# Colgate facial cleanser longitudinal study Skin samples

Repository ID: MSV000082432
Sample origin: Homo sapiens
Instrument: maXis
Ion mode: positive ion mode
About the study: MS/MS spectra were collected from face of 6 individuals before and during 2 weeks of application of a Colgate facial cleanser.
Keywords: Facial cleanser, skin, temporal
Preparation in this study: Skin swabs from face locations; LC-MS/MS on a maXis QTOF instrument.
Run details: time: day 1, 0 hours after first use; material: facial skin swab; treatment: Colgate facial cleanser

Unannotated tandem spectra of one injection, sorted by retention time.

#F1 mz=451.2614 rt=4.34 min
peak_mz=449.249 | i=1000; peak_mz=227.124 | i=904; peak_mz=415.232 | i=652; peak_mz=335.178 | i=328; peak_mz=165.091 | i=225; peak_mz=433.220 | i=214; peak_mz=228.142 | i=210; peak_mz=176.114 | i=184; peak_mz=449.307 | i=182; peak_mz=432.236 | i=175; peak_mz=123.038 | i=164; peak_mz=249.114 | i=164; peak_mz=416.243 | i=162; peak_mz=233.093 | i=160; peak_mz=251.162 | i=160; peak_mz=265.171 | i=155; peak_mz=397.224 | i=149; peak_mz=253.132 | i=147

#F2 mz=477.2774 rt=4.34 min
peak_mz=475.244 | i=1000; peak_mz=475.299 | i=471; peak_mz=459.317 | i=468; peak_mz=443.251 | i=259; peak_mz=123.049 | i=248; peak_mz=169.080 | i=217; peak_mz=267.155 | i=203; peak_mz=167.097 | i=201; peak_mz=445.280 | i=201; peak_mz=257.069 | i=198; peak_mz=261.111 | i=195; peak_mz=209.109 | i=189; peak_mz=217.153 | i=189; peak_mz=223.122 | i=189; peak_mz=415.268 | i=187; peak_mz=288.046 | i=184; peak_mz=200.105 | i=178; peak_mz=265.106 | i=175

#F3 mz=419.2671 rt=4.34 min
peak_mz=245.142 | i=1000; peak_mz=227.112 | i=636; peak_mz=167.077 | i=553; peak_mz=402.261 | i=539; peak_mz=401.276 | i=514; peak_mz=371.159 | i=417; peak_mz=177.086 | i=408; peak_mz=191.069 | i=408; peak_mz=357.152 | i=393; peak_mz=400.151 | i=393; peak_mz=97.105 | i=374; peak_mz=417.221 | i=374; peak_mz=403.257 | i=359; peak_mz=181.050 | i=340; peak_mz=383.298 | i=340; peak_mz=181.035 | i=325; peak_mz=340.146 | i=315; peak_mz=299.237 | i=306

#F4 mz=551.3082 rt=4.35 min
peak_mz=549.272 | i=1000; peak_mz=549.347 | i=808; peak_mz=549.303 | i=695; peak_mz=291.140 | i=644; peak_mz=133.083 | i=638; peak_mz=321.181 | i=565; peak_mz=123.047 | i=542; peak_mz=168.106 | i=509; peak_mz=249.145 | i=491; peak_mz=493.263 | i=491; peak_mz=277.058 | i=469; peak_mz=294.144 | i=469; peak_mz=204.046 | i=458; peak_mz=239.120 | i=458; peak_mz=144.117 | i=424; peak_mz=377.114 | i=424; peak_mz=224.160 | i=418; peak_mz=229.138 | i=418

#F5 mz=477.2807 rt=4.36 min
peak_mz=477.277 | i=1000; peak_mz=475.272 | i=641; peak_mz=443.298 | i=182; peak_mz=341.158 | i=165; peak_mz=459.227 | i=159; peak_mz=461.273 | i=156; peak_mz=181.088 | i=154; peak_mz=249.098 | i=146; peak_mz=360.153 | i=146; peak_mz=474.251 | i=144; peak_mz=231.103 | i=135; peak_mz=317.184 | i=133; peak_mz=433.302 | i=128; peak_mz=444.268 | i=124; peak_mz=452.276 | i=124; peak_mz=368.156 | i=122; peak_mz=460.281 | i=120; peak_mz=442.302 | i=119

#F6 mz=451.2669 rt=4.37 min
peak_mz=449.237 | i=1000; peak_mz=415.220 | i=312; peak_mz=193.091 | i=213; peak_mz=289.128 | i=180; peak_mz=149.110 | i=166; peak_mz=183.145 | i=150; peak_mz=197.106 | i=142; peak_mz=294.165 | i=140; peak_mz=418.176 | i=136; peak_mz=228.092 | i=134; peak_mz=255.045 | i=132; peak_mz=435.254 | i=132; peak_mz=181.044 | i=130; peak_mz=235.191 | i=130; peak_mz=251.161 | i=130; peak_mz=310.163 | i=128; peak_mz=315.099 | i=128; peak_mz=293.131 | i=126

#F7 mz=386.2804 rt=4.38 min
peak_mz=175.115 | i=1000; peak_mz=119.083 | i=833; peak_mz=259.177 | i=737; peak_mz=311.128 | i=710; peak_mz=113.094 | i=666; peak_mz=287.154 | i=658; peak_mz=237.100 | i=649; peak_mz=192.074 | i=614; peak_mz=153.058 | i=596; peak_mz=273.226 | i=587; peak_mz=137.135 | i=570; peak_mz=88.040 | i=561; peak_mz=309.162 | i=561; peak_mz=97.098 | i=526; peak_mz=233.156 | i=526; peak_mz=367.253 | i=517; peak_mz=125.096 | i=509; peak_mz=275.207 | i=509

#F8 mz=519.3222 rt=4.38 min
peak_mz=519.315 | i=1000; peak_mz=517.279 | i=219; peak_mz=263.099 | i=167; peak_mz=501.318 | i=148; peak_mz=483.247 | i=130; peak_mz=143.101 | i=127; peak_mz=517.235 | i=127; peak_mz=233.139 | i=119; peak_mz=237.078 | i=117; peak_mz=89.057 | i=114; peak_mz=249.087 | i=110; peak_mz=111.081 | i=108; peak_mz=417.241 | i=107; peak_mz=265.080 | i=105; peak_mz=455.981 | i=105; peak_mz=399.199 | i=104; peak_mz=517.205 | i=102; peak_mz=378.220 | i=101

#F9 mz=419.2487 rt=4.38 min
peak_mz=419.245 | i=1000; peak_mz=417.209 | i=370; peak_mz=245.148 | i=263; peak_mz=161.069 | i=158; peak_mz=259.210 | i=158; peak_mz=257.132 | i=156; peak_mz=236.099 | i=152; peak_mz=241.109 | i=150; peak_mz=181.040 | i=146; peak_mz=227.123 | i=144; peak_mz=209.115 | i=143; peak_mz=95.089 | i=139; peak_mz=217.155 | i=139; peak_mz=241.163 | i=135; peak_mz=314.251 | i=131; peak_mz=196.160 | i=130; peak_mz=417.177 | i=124; peak_mz=163.080 | i=122

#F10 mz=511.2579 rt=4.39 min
peak_mz=511.257 | i=1000; peak_mz=169.126 | i=253; peak_mz=211.137 | i=246; peak_mz=509.258 | i=206; peak_mz=439.289 | i=203; peak_mz=229.176 | i=201; peak_mz=425.245 | i=182; peak_mz=259.168 | i=170; peak_mz=99.054 | i=168; peak_mz=181.091 | i=166; peak_mz=206.136 | i=166; peak_mz=243.188 | i=166; peak_mz=138.084 | i=163; peak_mz=509.332 | i=161; peak_mz=316.151 | i=158; peak_mz=508.246 | i=151; peak_mz=115.081 | i=144; peak_mz=179.138 | i=144

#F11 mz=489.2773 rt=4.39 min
peak_mz=227.124 | i=1000; peak_mz=471.255 | i=631; peak_mz=487.289 | i=612; peak_mz=487.243 | i=592; peak_mz=469.285 | i=515; peak_mz=452.306 | i=408; peak_mz=427.233 | i=388; peak_mz=246.148 | i=379; peak_mz=160.137 | i=369; peak_mz=213.117 | i=335; peak_mz=251.140 | i=330; peak_mz=417.282 | i=320; peak_mz=365.229 | i=315; peak_mz=236.144 | i=311; peak_mz=209.117 | i=301; peak_mz=235.126 | i=301; peak_mz=180.078 | i=296; peak_mz=228.137 | i=296

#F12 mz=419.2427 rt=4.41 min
peak_mz=419.246 | i=1000; peak_mz=417.239 | i=407; peak_mz=132.100 | i=267; peak_mz=235.166 | i=252; peak_mz=238.151 | i=252; peak_mz=181.064 | i=243; peak_mz=215.128 | i=228; peak_mz=332.211 | i=228; peak_mz=260.091 | i=222; peak_mz=181.089 | i=219; peak_mz=127.075 | i=216; peak_mz=296.205 | i=216; peak_mz=306.226 | i=213; peak_mz=141.099 | i=210; peak_mz=245.132 | i=204; peak_mz=173.128 | i=198; peak_mz=265.108 | i=195; peak_mz=284.045 | i=195
